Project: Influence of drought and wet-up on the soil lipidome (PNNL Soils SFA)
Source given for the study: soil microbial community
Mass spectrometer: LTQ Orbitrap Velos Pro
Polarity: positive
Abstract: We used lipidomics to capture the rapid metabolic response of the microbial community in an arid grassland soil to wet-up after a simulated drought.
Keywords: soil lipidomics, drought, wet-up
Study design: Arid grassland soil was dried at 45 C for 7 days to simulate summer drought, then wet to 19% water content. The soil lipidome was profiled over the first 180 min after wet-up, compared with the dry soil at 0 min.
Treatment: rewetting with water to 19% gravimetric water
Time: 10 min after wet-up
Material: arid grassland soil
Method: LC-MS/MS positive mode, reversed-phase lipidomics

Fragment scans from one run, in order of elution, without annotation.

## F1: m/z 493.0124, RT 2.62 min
m/z (Th) = 268.9318 328.9872 345.0779 410.9894 433.1260 475.2912
Height = 20 79 3 100 4 7

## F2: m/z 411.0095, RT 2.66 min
m/z (Th) = 104.9920 186.9952 193.0835 209.0782 223.0940 237.1099 247.0037 251.1258 253.0450 262.9812 267.1202 323.1470 379.1784 379.2561
Height = 44 3 4 4 5 2 100 4 2 2 5 4 2 20

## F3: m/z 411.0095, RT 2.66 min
m/z (Th) = 267.1030 281.1133 323.1318 327.1879 328.9708 337.2040 351.1838 375.0691 377.2583 379.2223 392.1989 393.1921
Height = 3 3 5 2 100 2 5 5 3 14 4 20

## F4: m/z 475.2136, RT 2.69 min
m/z (Th) = 181.0485 195.0901 253.1363 255.1783 267.0611 269.0941 271.0698 313.2301 327.2298 329.2345 345.1515 371.1969 387.2710 389.1378 391.3262 393.1844 401.2101 413.3663 415.1550 417.2675 429.2181 431.2050 433.1565 439.2939 443.1899 456.2654 457.2213 458.2312
Height = 7 7 6 6 5 9 6 6 8 5 9 6 34 12 5 16 13 5 42 7 6 11 7 13 44 11 100 17

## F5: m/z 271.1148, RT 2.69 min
m/z (Th) = 104.9921 123.0414 125.0207 132.9869 137.0571 138.0650 139.0727 181.0832 183.0623 197.0782 210.0798 211.0841 212.0578 228.0906 239.0894 239.1261 243.0997 253.1209 253.1581 271.1148
Height = 2 16 8 2 12 2 3 7 5 68 11 5 2 2 2 4 2 3 1 100

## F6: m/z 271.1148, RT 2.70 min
m/z (Th) = 113.0869 123.0374 124.9454 136.9747 139.0382 171.1325 179.0682 181.0545 182.1421 183.0210 197.0419 211.0905 212.0532 213.0632 225.0962 227.0707 235.2229 238.2194 239.0910 252.2426 253.1010
Height = 2 11 13 29 4 2 4 9 3 5 100 9 3 2 4 2 5 3 10 3 24

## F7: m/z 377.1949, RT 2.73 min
m/z (Th) = 207.1379 215.1064 229.1217 233.1169 240.0364 247.1325 257.1167 259.1320 263.1270 275.1273 285.1117 287.1272 289.1427 293.1378 303.1220 308.0992 313.1796 317.1369 317.1736 321.1325 323.1646 331.1896 341.1740 343.1898 345.1325 345.1651 347.1840 359.1841
Height = 9 11 9 29 34 13 32 11 10 62 15 15 32 13 40 10 26 11 10 11 16 56 57 37 13 13 12 100

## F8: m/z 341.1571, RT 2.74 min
m/z (Th) = 123.0414 137.0573 138.0651 150.0650 151.0743 181.0834 183.0626 193.0834 193.1195 197.0784 207.0991 209.0782 209.1151 211.0941 215.1061 223.0932 223.1303 235.0942 249.1094 253.1045 253.1406 257.1168 267.1198 285.1106 298.9769 309.1298 323.1649 341.1560
Height = 11 10 3 3 2 15 25 25 3 11 3 45 4 3 4 2 2 2 5 3 3 5 14 2 2 3 6 100

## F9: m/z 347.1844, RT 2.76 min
m/z (Th) = 191.1427 199.1113 203.0701 217.1219 221.0803 233.1171 235.1322 241.1223 243.1008 245.1166 259.1324 261.1117 263.1271 269.1164 273.1116 277.1430 279.1222 283.1686 287.1272 287.1627 289.1411 291.1220 293.1529 301.1790 305.1380 311.1638 319.1900 329.1742
Height = 6 5 9 27 5 5 10 6 5 7 38 27 5 5 33 23 7 6 11 5 5 6 9 12 13 39 5 100

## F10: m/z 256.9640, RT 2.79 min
m/z (Th) = 123.0731 159.1000 165.1098 167.1796 168.8778 180.2139 181.0750 183.1857 187.1777 189.0321 193.1377 195.1146 196.0945 197.0835 198.1071 201.0593 210.0921 211.0795 213.1129 214.2184 215.0342 221.1137 224.1891 225.0764 229.1421 238.1131 239.0994 240.1597
Height = 5 9 5 4 6 4 14 6 5 7 13 11 37 44 8 13 5 10 10 10 22 6 9 32 18 31 100 17

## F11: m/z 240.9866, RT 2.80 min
m/z (Th) = 99.1127 111.1217 121.1424 139.0376 149.1690 155.0913 163.1517 166.0445 167.0329 181.0224 181.9546 183.1049 185.2296 187.1492 191.2152 193.1306 194.1656 195.0744 197.1310 197.9870 199.0302 205.1249 208.1609 209.0632 213.0905 222.1956 223.1176 224.2580
Height = 5 5 3 4 2 2 4 3 14 29 4 14 6 3 3 2 3 10 5 2 4 8 12 22 10 13 100 11

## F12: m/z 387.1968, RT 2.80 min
m/z (Th) = 123.0415 125.0206 137.0574 138.0650 147.0440 165.0526 179.1040 181.0835 183.0627 195.0288 195.0991 197.0784 217.0473 249.0756 255.1203 311.0915 313.1625 315.0866 317.1363 318.1072 325.1771 341.1399 343.1872 351.1558 357.1537 359.1532 369.1661 387.2025
Height = 10 1 3 5 3 2 3 15 28 5 17 9 2 3 61 2 4 3 1 4 4 3 2 3 2 3 21 100

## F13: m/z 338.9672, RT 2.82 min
m/z (Th) = 137.0476 179.1514 181.0468 191.1231 193.1489 207.0682 209.0439 219.1550 221.1323 223.0836 225.1207 237.1927 239.1426 250.2421 251.1284 256.9947 265.2105 279.1075 280.1542 281.0655 293.2813 295.2244 303.1487 307.1095 311.2005 320.2059 321.1735 322.2211
Height = 8 9 16 8 26 12 47 7 8 11 6 10 6 6 53 12 18 42 7 22 13 10 14 42 8 35 100 8

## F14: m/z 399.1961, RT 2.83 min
m/z (Th) = 123.0416 137.0573 181.0835 183.0626 193.0835 195.0991 197.0784 207.0994 209.0784 240.9869 251.1254 255.1204 256.9644 267.1201 274.9751 311.1459 325.1620 327.1928 355.1880 381.1677
Height = 3 2 3 3 10 3 2 4 2 3 5 8 100 9 7 3 3 3 2 7

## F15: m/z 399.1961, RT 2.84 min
m/z (Th) = 123.0681 181.0883 192.9977 195.0081 207.0180 209.1205 251.0573 255.0569 256.8971 267.0506 273.1183 281.0486 303.0284 311.1327 315.1807 325.1170 327.1991 337.1763 339.1224 341.0887 353.1954 355.1619 363.1493 367.1638 371.2261 380.2420 381.1694 382.1262
Height = 5 7 23 11 8 7 29 36 29 35 7 7 5 20 7 26 10 7 18 8 6 21 8 16 8 6 100 8

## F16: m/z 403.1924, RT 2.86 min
m/z (Th) = 123.0414 125.0205 127.0060 137.0571 138.0648 139.0729 151.0729 165.0521 179.0676 179.1038 181.0834 183.0625 195.0990 197.0782 197.1129 211.0938 237.1098 255.1201 260.9570 269.1354 271.1148 271.1513 303.0907 311.1454 329.1566 371.1730 385.1636 385.1983
Height = 54 4 3 43 7 3 11 4 9 4 18 33 20 77 4 37 4 100 34 8 29 4 4 5 68 3 8 9

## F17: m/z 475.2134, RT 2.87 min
m/z (Th) = 136.9612 181.0417 195.0683 253.1499 255.1241 269.1042 285.0969 313.1887 327.2014 343.2247 345.0903 387.1823 399.2134 401.2545 413.3433 415.1432 416.1582 417.2183 429.3495 431.3457 433.1018 434.1221 439.2066 443.2336 447.2061 456.2595 457.1928 458.1697
Height = 6 5 6 5 8 7 8 6 9 7 6 29 5 13 7 51 8 7 8 11 15 7 14 19 5 13 100 16

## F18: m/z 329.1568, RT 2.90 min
m/z (Th) = 123.0414 125.0206 136.0492 137.0571 138.0650 165.0522 181.0832 183.0625 195.0990 197.0782 197.1140 217.1220 237.1094 239.0886 241.1226 255.1199 259.0592 259.1325 269.1533 273.1115 283.1693 287.1273 287.1637 293.1540 301.1800 311.0915 311.1638 329.1541
Height = 16 5 3 31 7 5 15 38 3 29 2 7 2 7 2 77 3 14 4 7 4 2 4 2 2 4 27 100

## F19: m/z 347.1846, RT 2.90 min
m/z (Th) = 191.1427 195.0649 199.1114 203.0701 217.0855 217.1220 231.1377 235.0959 235.1328 241.1223 245.1169 251.1272 259.1326 261.1120 269.1167 273.1117 277.1431 283.1692 287.1279 289.1421 291.1222 293.1532 301.1792 305.1378 311.1638 319.1902 329.1743 347.1819
Height = 3 5 3 5 3 20 3 3 9 4 4 4 27 14 4 17 14 4 13 3 5 5 8 16 27 3 72 100

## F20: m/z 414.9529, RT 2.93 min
m/z (Th) = 209.0935 210.9908 255.0579 256.9998 267.0699 283.1890 325.1106 327.1936 329.1490 341.2315 344.2265 345.1962 347.1367 353.1787 354.1471 355.1051 357.2532 359.2125 369.2919 370.3021 371.1767 373.1339 379.2077 383.1299 387.1760 396.2395 397.2346 398.2692
Height = 3 2 3 6 3 3 2 7 4 5 2 9 13 2 3 9 6 2 5 2 3 4 13 5 4 18 100 7

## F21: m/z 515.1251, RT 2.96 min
m/z (Th) = 309.1445 323.2347 378.0565 383.3037 385.2940 391.0081 427.2063 441.2676 445.1129 446.0355 447.1048 451.2753 455.2463 457.3021 459.2286 461.2873 469.3616 471.2518 473.2793 478.3232 479.2881 480.3339 481.4243 483.2493 485.3054 496.4298 497.2911 498.3245
Height = 4 4 5 4 3 43 6 6 83 5 27 3 19 4 3 6 5 6 5 6 21 4 3 4 4 26 100 8

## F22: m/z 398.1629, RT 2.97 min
m/z (Th) = 169.0166 233.0114 240.9859 245.0845 251.0219 256.9642 263.0952 271.0639 274.9749 289.0740 307.0847 311.1320 325.0955 327.1954 329.1423 330.1784 334.1858 339.1252 347.1512 357.1366 366.2136 375.1474 379.2257 380.2317 393.1578
Height = 3 5 2 19 2 67 11 9 5 56 38 4 8 3 12 5 3 4 4 100 5 67 3 4 18

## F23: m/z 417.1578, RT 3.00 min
m/z (Th) = 293.0581 317.2505 329.1818 331.1043 333.1578 339.2197 343.2217 347.1987 348.2263 349.1263 355.1838 357.1246 358.1525 359.1551 361.1064 371.3190 373.1915 375.0912 380.2068 381.2519 397.6563 398.3044 399.2170 400.2581
Height = 9 2 6 22 2 6 2 4 5 51 8 65 6 3 22 3 16 15 2 14 2 12 100 4

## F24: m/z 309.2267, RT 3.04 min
m/z (Th) = 99.1046 101.0902 115.0506 117.0689 173.1256 175.0560 181.1182 193.0762 209.0666 221.1785 231.1916 233.1246 237.1464 245.1896 249.1892 251.1367 253.1978 263.1768 265.0998 267.0819 273.1039 277.1503 281.1426 290.2456 291.1475 292.1822
Height = 2 4 10 80 3 100 2 29 2 5 2 54 4 2 9 30 3 6 2 4 11 4 4 5 85 7

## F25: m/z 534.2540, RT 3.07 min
m/z (Th) = 172.9799 258.9163 344.9906 431.1089 474.2359 481.2040 498.3033 499.2526 502.2665 506.2850 515.2635 516.3171 517.2368
Height = 100 32 29 12 4 2 5 8 3 2 11 34 41

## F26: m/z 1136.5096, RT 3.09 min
m/z (Th) = 240.9442 259.0768 325.7987 327.1164 345.1199 413.2505 431.1585 498.2214 499.2618 517.2820 584.0760 585.2728 603.3453 671.2275 689.3962 756.7379 757.4199 774.8346 775.5175 842.5481 843.3075 861.2614 929.5284 1015.5190 1076.6200 1104.6809 1118.7654 1119.7555
Height = 51 7 8 100 35 39 50 14 66 46 8 77 44 74 34 24 20 9 20 12 21 14 13 9 9 6 44 10

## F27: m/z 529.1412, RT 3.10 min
m/z (Th) = 331.1273 333.1823 349.1614 351.2765 405.0259 423.1760 443.2658 445.2505 459.0929 460.1165 461.1105 465.3462 468.3233 469.2198 471.2531 475.4079 483.3704 485.2615 487.2701 492.6523 493.3324 494.3651 495.3282 497.3264 499.0696 510.4320 511.3330 512.2930
Height = 3 4 9 6 25 3 3 4 43 3 13 3 3 14 4 7 5 3 4 4 29 3 3 2 3 17 100 7

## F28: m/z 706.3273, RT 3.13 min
m/z (Th) = 172.9948 259.1367 345.0276 431.1779 517.2365 603.4044 619.5296 620.5554 621.4637 636.4328 637.4514 638.4742 645.3854 646.3784 647.4739 660.4769 661.5476 662.5243 669.5610 670.4245 671.4914 674.4086 676.1538 687.4905 688.4858 689.4475 696.8782 697.6846
Height = 100 31 46 22 7 6 3 4 3 3 10 11 4 9 3 4 4 4 3 10 9 5 4 34 67 34 4 4

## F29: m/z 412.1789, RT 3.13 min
m/z (Th) = 203.1423 245.0851 247.0276 257.1895 263.0957 274.1062 285.0790 288.1300 301.1438 303.0897 321.1003 327.1946 328.1986 339.1106 341.2105 342.2095 343.1869 344.1927 351.0793 353.1398 355.1912 361.1686 371.1521 375.2314 389.1629 393.2419 394.2438 407.1741
Height = 4 11 4 3 7 11 3 4 4 58 46 11 6 12 8 5 15 17 3 7 3 5 100 3 67 16 12 15

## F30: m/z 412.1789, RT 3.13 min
m/z (Th) = 327.1949 328.1743 341.2170 343.2195 344.2196 367.2748 371.1494 377.2723 389.1493 393.2557 394.2420 395.2289
Height = 3 3 3 5 5 4 100 3 26 12 18 8
